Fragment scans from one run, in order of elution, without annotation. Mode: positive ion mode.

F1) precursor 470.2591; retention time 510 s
{72.083 : 402; 84.047 : 179; 86.098 : 158; 130.051 : 664; 147.077 : 1000; 197.129 : 410; 225.127 : 183; 246.153 : 382; 296.195 : 251; 327.097 : 176; 355.200 : 275; 356.234 : 184; 452.166 : 155; 452.187 : 155}

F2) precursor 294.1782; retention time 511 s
{80.055 : 70; 93.057 : 56; 110.055 : 143; 146.075 : 94; 150.051 : 72; 151.056 : 72; 163.088 : 398; 164.104 : 100; 174.008 : 193; 178.094 : 208; 217.074 : 57; 248.180 : 369; 276.173 : 243; 294.175 : 1000}

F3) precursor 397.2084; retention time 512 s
{55.057 : 32; 70.066 : 69; 72.082 : 128; 86.097 : 31; 116.074 : 79; 126.130 : 141; 154.124 : 34; 169.099 : 46; 171.149 : 154; 173.091 : 214; 199.144 : 1000; 379.202 : 31}

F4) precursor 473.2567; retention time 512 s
{70.068 : 105; 86.096 : 234; 116.068 : 136; 130.085 : 503; 153.042 : 156; 158.102 : 119; 180.064 : 127; 183.114 : 341; 231.136 : 239; 241.120 : 1000; 259.125 : 228; 320.994 : 451; 340.189 : 319; 455.206 : 134}

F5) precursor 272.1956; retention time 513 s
{55.056 : 275; 69.072 : 201; 72.082 : 1000; 84.043 : 102; 86.098 : 771; 117.099 : 111; 123.068 : 82; 126.092 : 229; 128.106 : 742; 149.017 : 91; 153.067 : 92; 154.086 : 493; 156.100 : 278; 183.088 : 126}

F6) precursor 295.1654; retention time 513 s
{65.041 : 55; 86.098 : 41; 91.056 : 396; 107.049 : 33; 110.058 : 41; 119.049 : 244; 132.104 : 39; 136.075 : 1000; 250.137 : 31; 278.137 : 33}

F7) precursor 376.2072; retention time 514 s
{55.060 : 43; 84.083 : 325; 130.086 : 1000; 132.098 : 41; 144.098 : 98; 172.105 : 47; 173.123 : 51; 178.077 : 51; 202.077 : 55; 217.118 : 250; 219.141 : 188; 231.132 : 66; 245.108 : 195; 358.125 : 73}

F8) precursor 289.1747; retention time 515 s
{55.056 : 153; 57.063 : 58; 72.083 : 949; 118.086 : 60; 130.064 : 52; 144.099 : 1000; 158.058 : 102; 161.097 : 51; 172.089 : 172; 183.043 : 55; 213.049 : 118; 229.057 : 61; 271.073 : 67; 271.137 : 50}

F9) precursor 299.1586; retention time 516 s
{70.069 : 40; 72.083 : 40; 84.045 : 89; 126.093 : 413; 136.075 : 92; 154.086 : 1000; 250.985 : 127; 253.119 : 79; 253.156 : 184; 281.053 : 54; 299.157 : 35}

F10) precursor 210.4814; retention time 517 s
{51.031 : 117; 68.049 : 93; 70.067 : 1000; 80.053 : 174; 107.011 : 85; 114.090 : 252; 115.960 : 88; 136.043 : 299; 138.125 : 193; 153.067 : 190; 166.131 : 106; 183.149 : 333; 192.097 : 284; 194.118 : 114}

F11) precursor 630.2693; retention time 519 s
{86.100 : 106; 187.124 : 197; 227.182 : 235; 241.079 : 239; 243.134 : 218; 259.093 : 131; 342.134 : 112; 370.124 : 298; 388.123 : 119; 471.191 : 197; 499.157 : 174; 499.178 : 138; 612.171 : 100; 630.272 : 1000}

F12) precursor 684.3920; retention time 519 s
{130.086 : 357; 169.099 : 244; 243.169 : 748; 244.126 : 920; 271.165 : 776; 315.164 : 410; 341.016 : 451; 370.236 : 748; 429.073 : 225; 429.093 : 389; 441.266 : 1000; 442.123 : 361; 666.157 : 259; 666.254 : 227}

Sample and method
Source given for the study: vinegar
Instrument: Agilent 5977B,  TripleTOF5600
Material: commercial vinegar
Study: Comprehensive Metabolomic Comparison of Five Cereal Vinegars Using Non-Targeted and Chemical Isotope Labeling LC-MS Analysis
